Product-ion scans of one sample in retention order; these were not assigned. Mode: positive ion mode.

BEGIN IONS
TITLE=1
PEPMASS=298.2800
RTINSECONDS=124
57.0709 64
73.0938 55
81.0495 52
97.1017 69
217.8616 75
226.0695 100
248.2457 95
END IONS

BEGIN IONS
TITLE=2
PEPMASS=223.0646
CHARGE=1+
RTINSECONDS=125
79.8931 6
155.8737 6
194.9467 7
207.0327 14
209.0132 7
223.0632 100
END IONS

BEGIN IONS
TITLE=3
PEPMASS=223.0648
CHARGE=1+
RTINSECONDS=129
69.0085 5
95.8957 6
207.0324 15
223.0635 100
END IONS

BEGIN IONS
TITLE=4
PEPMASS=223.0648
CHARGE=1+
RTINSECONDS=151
119.8346 6
120.0812 11
207.0327 32
209.0160 9
223.0634 100
END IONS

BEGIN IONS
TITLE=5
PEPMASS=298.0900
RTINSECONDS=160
55.0558 7
69.0709 10
84.0904 8
118.1531 11
175.0301 9
208.0583 9
226.0697 32
298.0890 100
END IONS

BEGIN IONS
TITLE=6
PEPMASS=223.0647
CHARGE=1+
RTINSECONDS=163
149.0239 8
207.0334 25
223.0638 100
END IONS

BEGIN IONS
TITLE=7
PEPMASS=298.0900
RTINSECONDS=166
53.0426 5
56.0540 5
59.0786 5
208.0575 10
226.0682 63
282.0500 9
284.0309 13
298.0895 100
END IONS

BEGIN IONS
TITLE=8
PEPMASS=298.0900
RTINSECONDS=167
97.1018 5
208.0582 9
226.0687 50
282.0536 6
284.0321 7
298.0895 100
END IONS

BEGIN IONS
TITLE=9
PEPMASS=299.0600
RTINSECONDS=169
54.1045 8
74.7071 9
91.7993 10
128.4408 12
299.0616 100
END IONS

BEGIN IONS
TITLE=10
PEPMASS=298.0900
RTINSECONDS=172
53.2864 8
60.3641 8
71.2839 7
87.4809 11
226.0686 38
298.0894 100
END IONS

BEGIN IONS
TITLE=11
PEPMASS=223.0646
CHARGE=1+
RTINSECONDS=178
89.0437 6
120.0816 9
149.0236 13
165.1324 6
187.9029 8
207.0326 44
223.0632 100
END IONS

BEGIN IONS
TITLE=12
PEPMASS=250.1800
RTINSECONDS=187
72.9379 7
90.9483 9
140.1845 7
150.9691 9
177.9571 8
181.1735 8
187.9770 13
189.9563 13
191.1072 13
194.1179 13
203.9388 12
207.9672 10
226.9235 8
250.1804 100
END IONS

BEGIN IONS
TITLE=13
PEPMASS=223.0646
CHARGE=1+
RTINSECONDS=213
59.0123 5
91.0578 7
149.0240 11
153.8823 8
207.0325 35
223.0637 100
END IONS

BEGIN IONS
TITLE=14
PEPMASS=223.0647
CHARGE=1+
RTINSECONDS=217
149.0235 28
154.1041 6
207.0323 11
223.0639 100
END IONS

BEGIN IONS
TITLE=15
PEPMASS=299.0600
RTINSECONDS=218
130.1506 9
155.1090 11
228.0976 10
276.0755 13
299.0619 100
END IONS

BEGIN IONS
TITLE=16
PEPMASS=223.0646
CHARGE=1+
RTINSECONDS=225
51.0200 6
77.9033 6
167.9254 7
199.9971 7
207.0327 36
223.0636 100
END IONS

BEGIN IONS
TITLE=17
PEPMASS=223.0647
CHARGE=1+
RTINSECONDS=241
91.0581 9
149.0242 9
160.9016 8
207.0334 38
223.0634 100
END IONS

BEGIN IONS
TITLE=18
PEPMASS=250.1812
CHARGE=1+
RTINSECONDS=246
60.9151 7
85.9592 7
180.1028 8
191.1076 9
194.1176 16
205.1607 7
226.9538 16
250.1795 100
END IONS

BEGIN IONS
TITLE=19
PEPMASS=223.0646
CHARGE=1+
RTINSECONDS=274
57.9538 5
91.0583 7
116.0749 6
149.0235 10
207.0333 26
209.0151 8
212.9129 6
223.0633 100
END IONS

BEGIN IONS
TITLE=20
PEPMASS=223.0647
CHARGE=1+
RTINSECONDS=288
149.0235 10
191.2226 7
207.0324 25
207.7731 6
223.0637 100
END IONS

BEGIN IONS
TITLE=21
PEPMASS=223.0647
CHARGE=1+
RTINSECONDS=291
71.9932 6
72.9964 6
82.0117 6
192.9799 8
207.0337 34
223.0638 100
END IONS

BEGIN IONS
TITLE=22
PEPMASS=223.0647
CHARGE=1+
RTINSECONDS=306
91.0595 8
149.0241 11
171.8342 6
177.0555 7
207.0328 31
223.0632 100
END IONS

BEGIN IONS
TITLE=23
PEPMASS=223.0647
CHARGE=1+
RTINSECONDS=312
56.9051 5
80.9963 6
149.0237 12
178.0926 7
207.0328 29
223.0642 100
END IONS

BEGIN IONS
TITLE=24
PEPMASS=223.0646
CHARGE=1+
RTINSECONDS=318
80.0279 6
123.0927 7
149.0237 29
155.1676 7
207.0327 35
223.0637 100
END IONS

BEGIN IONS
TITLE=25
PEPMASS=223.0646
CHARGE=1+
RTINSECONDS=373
149.0228 11
156.2062 9
199.9964 11
207.0322 30
223.0642 100
END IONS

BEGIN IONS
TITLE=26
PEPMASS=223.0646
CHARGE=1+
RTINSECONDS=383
61.9217 7
63.9134 8
85.8739 7
107.8774 7
149.0235 15
192.8542 9
207.0326 14
223.0636 100
END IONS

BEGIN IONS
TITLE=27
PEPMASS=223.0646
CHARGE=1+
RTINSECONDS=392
97.9196 8
149.0236 17
207.0318 12
223.0629 100
END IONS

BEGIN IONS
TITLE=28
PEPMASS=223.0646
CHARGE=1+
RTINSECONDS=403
68.0938 6
114.1479 8
121.0180 7
191.0818 51
199.9964 11
207.0327 19
223.0630 100
END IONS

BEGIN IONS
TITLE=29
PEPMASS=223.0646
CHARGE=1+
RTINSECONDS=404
108.9870 7
149.0234 17
191.0819 58
207.0332 35
223.0634 100
END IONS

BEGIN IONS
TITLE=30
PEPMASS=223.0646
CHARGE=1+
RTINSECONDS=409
50.9865 6
71.0508 8
109.0653 10
149.0239 35
191.0818 74
199.9197 10
204.0142 9
207.0333 34
223.0634 100
END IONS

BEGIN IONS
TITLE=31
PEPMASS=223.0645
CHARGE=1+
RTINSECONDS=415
149.0242 14
176.9810 8
191.0814 100
192.0903 8
223.0644 81
END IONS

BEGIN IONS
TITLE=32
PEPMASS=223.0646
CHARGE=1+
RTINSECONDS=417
60.0480 6
81.0760 7
149.0233 16
159.1935 7
177.0051 8
191.0811 100
207.0318 9
223.0641 68
END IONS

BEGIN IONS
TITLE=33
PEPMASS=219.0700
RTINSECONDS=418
55.9890 7
144.8135 7
146.0883 9
154.9422 30
172.9531 100
190.9650 51
END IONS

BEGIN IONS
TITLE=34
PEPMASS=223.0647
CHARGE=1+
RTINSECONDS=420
58.9144 7
66.0410 7
82.8855 6
142.8791 6
149.0242 24
191.0818 100
193.0158 7
207.0331 11
223.0641 82
END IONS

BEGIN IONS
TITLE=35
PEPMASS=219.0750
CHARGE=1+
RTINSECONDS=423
103.0791 7
154.9423 28
160.0736 8
172.9533 95
174.1677 6
178.0839 12
190.9652 49
219.0737 100
END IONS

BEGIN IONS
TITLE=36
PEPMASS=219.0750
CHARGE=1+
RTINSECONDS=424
66.9933 5
129.1454 5
137.8783 5
154.9420 21
172.9533 67
178.0854 18
190.7847 5
190.9628 29
208.0400 5
219.0742 100
END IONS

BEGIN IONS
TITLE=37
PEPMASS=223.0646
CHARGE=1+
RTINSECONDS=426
72.0236 5
149.0231 10
164.9121 6
191.0815 100
199.9983 7
207.0322 9
223.0639 60
END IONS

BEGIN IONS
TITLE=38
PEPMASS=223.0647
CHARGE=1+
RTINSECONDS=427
84.0543 7
89.0483 6
92.1038 8
102.0382 7
143.9984 7
149.0240 31
176.9794 7
191.0813 100
207.0321 16
223.0638 90
END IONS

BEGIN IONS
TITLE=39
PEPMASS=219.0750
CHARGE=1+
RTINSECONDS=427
58.9235 5
68.9780 5
91.0445 5
97.9287 5
154.9423 21
172.9531 77
190.9629 31
219.0740 100
END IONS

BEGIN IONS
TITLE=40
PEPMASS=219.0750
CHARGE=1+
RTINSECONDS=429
102.9904 7
154.9420 14
172.9539 85
178.0838 13
190.9642 28
219.0745 100
END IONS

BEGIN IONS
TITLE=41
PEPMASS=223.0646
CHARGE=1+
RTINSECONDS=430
76.0411 6
112.1032 7
149.0243 12
151.0712 6
191.0816 100
191.8004 7
207.0329 9
223.0639 84
END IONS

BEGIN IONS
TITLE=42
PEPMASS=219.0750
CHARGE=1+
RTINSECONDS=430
76.0302 6
77.0622 6
136.9307 6
141.9798 7
154.9424 13
163.1771 6
172.9530 93
178.0845 8
190.9632 36
219.0745 100
END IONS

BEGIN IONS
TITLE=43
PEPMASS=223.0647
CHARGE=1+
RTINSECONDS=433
176.9471 7
191.0815 100
207.0320 14
223.0640 69
END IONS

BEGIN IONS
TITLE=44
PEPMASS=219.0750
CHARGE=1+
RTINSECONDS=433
154.9418 13
172.9534 83
190.9650 44
219.0741 100
END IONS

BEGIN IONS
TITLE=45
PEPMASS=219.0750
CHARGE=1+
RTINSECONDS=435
108.9179 6
154.9415 27
163.9674 7
172.9533 99
190.9628 41
219.0745 100
END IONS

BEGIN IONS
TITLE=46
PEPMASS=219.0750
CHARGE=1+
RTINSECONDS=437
63.0760 6
91.9289 5
154.9422 11
172.9530 100
190.9636 37
219.0737 75
END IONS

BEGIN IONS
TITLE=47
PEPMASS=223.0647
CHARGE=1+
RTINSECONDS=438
82.0067 5
83.0188 5
176.9476 6
191.0817 100
207.0332 12
223.0636 61
END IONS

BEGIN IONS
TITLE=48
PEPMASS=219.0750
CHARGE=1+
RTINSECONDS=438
83.1166 7
99.0907 7
154.9419 16
172.9527 100
185.1490 7
185.9961 7
190.9652 46
219.0742 89
END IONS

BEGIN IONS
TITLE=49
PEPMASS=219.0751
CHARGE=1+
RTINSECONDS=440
154.9424 9
172.9535 76
190.9648 42
219.0749 100
END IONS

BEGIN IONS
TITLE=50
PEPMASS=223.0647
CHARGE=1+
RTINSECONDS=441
64.0434 6
128.8437 7
149.0239 10
191.0817 100
195.0696 7
199.9976 10
207.0316 13
223.0627 68
END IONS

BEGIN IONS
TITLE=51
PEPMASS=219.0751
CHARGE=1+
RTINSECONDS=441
92.8633 6
154.9428 32
172.9531 97
190.9654 57
195.9447 8
219.0743 100
END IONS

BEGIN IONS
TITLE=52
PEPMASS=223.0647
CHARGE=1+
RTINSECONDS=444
131.9411 7
142.8387 7
149.0241 25
191.0821 100
207.0329 12
223.0634 82
END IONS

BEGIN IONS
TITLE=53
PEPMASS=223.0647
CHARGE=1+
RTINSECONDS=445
72.8878 6
81.8697 6
149.0237 11
191.0818 100
201.1072 7
207.0324 27
223.0640 64
END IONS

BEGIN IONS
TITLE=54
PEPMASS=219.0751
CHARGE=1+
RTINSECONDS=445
60.0511 5
150.8167 7
154.9417 25
163.9684 7
172.9532 100
190.9650 47
213.9709 8
219.0743 94
END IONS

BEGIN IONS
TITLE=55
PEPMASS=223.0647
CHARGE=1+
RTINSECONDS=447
120.9734 6
149.0237 10
177.0664 7
191.0816 100
207.0327 10
223.0643 53
END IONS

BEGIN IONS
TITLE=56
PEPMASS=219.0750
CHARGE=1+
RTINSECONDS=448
154.9421 13
169.9035 7
172.9532 94
190.9632 32
208.7535 6
219.0743 100
END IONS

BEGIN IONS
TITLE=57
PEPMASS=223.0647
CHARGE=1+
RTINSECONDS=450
133.9334 7
149.0237 12
191.0820 100
207.0335 29
223.0632 72
END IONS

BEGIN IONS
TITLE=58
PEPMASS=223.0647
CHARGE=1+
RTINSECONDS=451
125.0304 7
149.0238 34
177.0665 8
191.0816 100
207.0325 14
223.0634 83
END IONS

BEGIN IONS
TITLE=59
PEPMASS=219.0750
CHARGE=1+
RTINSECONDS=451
131.1366 5
154.9419 9
172.9528 100
190.9639 48
219.0738 88
END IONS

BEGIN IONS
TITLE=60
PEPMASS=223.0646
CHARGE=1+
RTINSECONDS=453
59.9483 6
74.8890 7
149.0237 28
191.0812 100
207.0327 21
223.0630 60
END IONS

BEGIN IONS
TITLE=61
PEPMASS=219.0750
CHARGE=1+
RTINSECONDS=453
58.0086 5
74.9866 6
96.8609 5
112.0811 5
148.9851 6
154.9418 25
163.9671 7
172.9530 94
190.9650 49
219.0744 100
END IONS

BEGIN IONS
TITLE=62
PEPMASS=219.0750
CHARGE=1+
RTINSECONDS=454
109.9155 4
139.9220 5
147.1172 5
154.9424 25
172.9528 73
185.2386 6
190.9633 31
219.0744 100
END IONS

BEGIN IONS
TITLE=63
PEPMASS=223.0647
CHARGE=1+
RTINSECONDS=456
89.0514 5
102.0165 4
107.0498 4
149.0238 11
177.0662 8
191.0819 100
199.9968 5
207.0330 7
223.0638 40
END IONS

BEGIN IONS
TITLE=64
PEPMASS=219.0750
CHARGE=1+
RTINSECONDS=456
56.9924 3
121.1277 3
154.9427 6
172.9531 57
190.9629 17
219.0741 100
END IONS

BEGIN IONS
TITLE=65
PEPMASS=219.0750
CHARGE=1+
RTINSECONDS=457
154.9417 6
167.1700 3
172.9527 49
190.9631 19
219.0741 100
END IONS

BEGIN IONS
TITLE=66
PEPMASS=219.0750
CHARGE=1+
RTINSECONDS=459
154.9425 8
172.9529 53
190.9632 24
219.0742 100
END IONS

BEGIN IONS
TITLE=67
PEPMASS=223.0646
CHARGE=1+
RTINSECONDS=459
56.0630 3
69.0865 3
178.8045 4
191.0816 100
223.0637 34
END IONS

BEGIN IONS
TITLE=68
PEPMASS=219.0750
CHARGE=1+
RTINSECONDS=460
136.9313 4
154.9426 4
160.8491 3
163.9988 3
172.9535 37
190.9653 23
219.0742 100
END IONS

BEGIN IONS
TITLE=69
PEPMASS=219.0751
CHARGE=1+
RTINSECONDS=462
95.8559 3
152.8164 3
154.9421 10
172.9532 43
190.9648 22
219.0743 100
END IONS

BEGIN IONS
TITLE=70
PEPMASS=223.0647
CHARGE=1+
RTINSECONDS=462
55.8973 3
62.0669 3
81.8729 5
149.0239 6
189.0800 4
191.0818 100
192.0898 7
207.0321 7
223.0643 44
END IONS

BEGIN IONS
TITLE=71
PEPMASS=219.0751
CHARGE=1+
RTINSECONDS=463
154.9423 14
172.9537 34
190.9651 17
219.0741 100
END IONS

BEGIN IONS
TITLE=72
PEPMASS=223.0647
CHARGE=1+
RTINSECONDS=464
125.8314 3
149.0242 6
191.0816 100
207.0322 6
223.0634 39
END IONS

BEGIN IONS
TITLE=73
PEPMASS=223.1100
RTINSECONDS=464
52.0681 3
56.0116 3
116.1334 4
145.0732 4
149.0239 8
177.0660 6
191.0817 100
199.9973 5
207.0337 8
209.8156 4
223.1082 54
END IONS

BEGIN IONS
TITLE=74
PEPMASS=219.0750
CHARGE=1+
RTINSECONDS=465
50.9201 2
120.0992 2
151.9778 2
154.9423 10
172.9529 34
180.2272 3
190.9648 17
219.0741 100
END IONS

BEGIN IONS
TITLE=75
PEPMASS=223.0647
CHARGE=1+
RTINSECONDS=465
92.1150 3
117.9811 3
139.9945 4
149.0239 15
191.0817 100
192.0887 4
199.9978 4
207.0323 7
223.0636 30
END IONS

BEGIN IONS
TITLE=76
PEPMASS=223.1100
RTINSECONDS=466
149.0237 19
191.0819 100
199.9976 6
207.0326 10
223.1078 46
END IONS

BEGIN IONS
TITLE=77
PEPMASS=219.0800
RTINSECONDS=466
150.8813 8
154.9418 16
172.9533 100
190.9659 53
195.9438 9
END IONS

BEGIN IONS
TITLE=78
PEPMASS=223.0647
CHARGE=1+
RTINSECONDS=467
97.0785 4
131.9566 4
149.0231 7
191.0817 100
192.0899 7
207.0324 19
215.2057 4
223.0637 41
END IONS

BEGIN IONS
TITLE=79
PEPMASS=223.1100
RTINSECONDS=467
89.0465 4
132.9964 3
149.0238 6
185.0796 4
191.0815 100
199.9965 6
207.0310 11
223.1084 48
END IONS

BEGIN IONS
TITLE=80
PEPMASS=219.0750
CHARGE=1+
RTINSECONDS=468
63.0910 3
154.9421 16
172.9528 58
190.9630 24
219.0744 100
END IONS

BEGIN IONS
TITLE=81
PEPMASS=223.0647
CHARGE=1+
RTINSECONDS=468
149.0240 4
191.0818 100
192.0898 5
207.0326 8
223.0635 39
END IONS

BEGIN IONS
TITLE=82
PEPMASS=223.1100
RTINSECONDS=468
70.0792 3
73.0415 3
99.8716 4
138.8846 3
142.9952 3
149.0239 7
149.0365 3
185.9241 3
191.0816 100
192.0895 5
199.9966 4
207.0322 7
211.7844 5
223.1082 43
END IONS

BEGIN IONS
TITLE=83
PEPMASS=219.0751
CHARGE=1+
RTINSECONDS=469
63.0056 5
79.9564 6
154.9423 12
172.9531 100
190.9653 52
219.0741 100
END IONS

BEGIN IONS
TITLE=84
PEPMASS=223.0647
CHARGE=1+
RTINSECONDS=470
55.9615 3
149.0238 4
191.0814 100
192.0886 4
199.9972 6
207.0325 7
223.0635 33
END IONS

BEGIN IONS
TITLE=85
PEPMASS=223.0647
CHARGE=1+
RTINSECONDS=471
74.0587 3
149.0238 6
149.0711 3
177.0660 3
191.0816 100
199.9968 5
207.0329 12
208.2198 4
223.0647 30
END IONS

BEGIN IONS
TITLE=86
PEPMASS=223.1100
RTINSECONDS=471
149.0228 5
162.8656 4
172.0093 3
176.0245 4
182.8198 3
191.0818 100
192.0898 6
199.9954 6
207.0329 8
223.1083 57
END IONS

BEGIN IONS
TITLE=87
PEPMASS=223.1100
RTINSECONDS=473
149.0227 4
176.9812 5
191.0815 100
192.0886 7
199.9958 7
207.0334 20
223.1079 48
END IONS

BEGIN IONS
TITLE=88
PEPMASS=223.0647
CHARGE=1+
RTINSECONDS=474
65.0653 4
149.0231 7
177.0673 5
191.0815 100
192.0903 4
196.1782 4
207.0328 14
223.0637 39
END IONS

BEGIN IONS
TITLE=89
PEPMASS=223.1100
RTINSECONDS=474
149.0232 5
164.0291 4
177.0668 5
191.0817 100
198.8958 4
207.0329 8
223.1080 51
END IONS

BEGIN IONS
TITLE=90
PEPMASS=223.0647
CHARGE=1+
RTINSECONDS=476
73.0292 3
73.0477 4
140.0441 3
141.8522 3
149.0235 8
188.2032 4
191.0815 100
192.0903 6
207.0319 7
223.0632 31
END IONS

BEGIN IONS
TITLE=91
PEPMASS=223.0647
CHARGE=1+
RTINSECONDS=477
149.0242 4
149.0728 3
191.0817 100
192.0904 5
223.0637 33
END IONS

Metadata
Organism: Streptomyces coelicolor
Mass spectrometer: Diones UltiMate 3000
Preparation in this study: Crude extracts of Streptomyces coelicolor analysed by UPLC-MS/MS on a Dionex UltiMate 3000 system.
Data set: Streptomyces data August 2019
MassIVE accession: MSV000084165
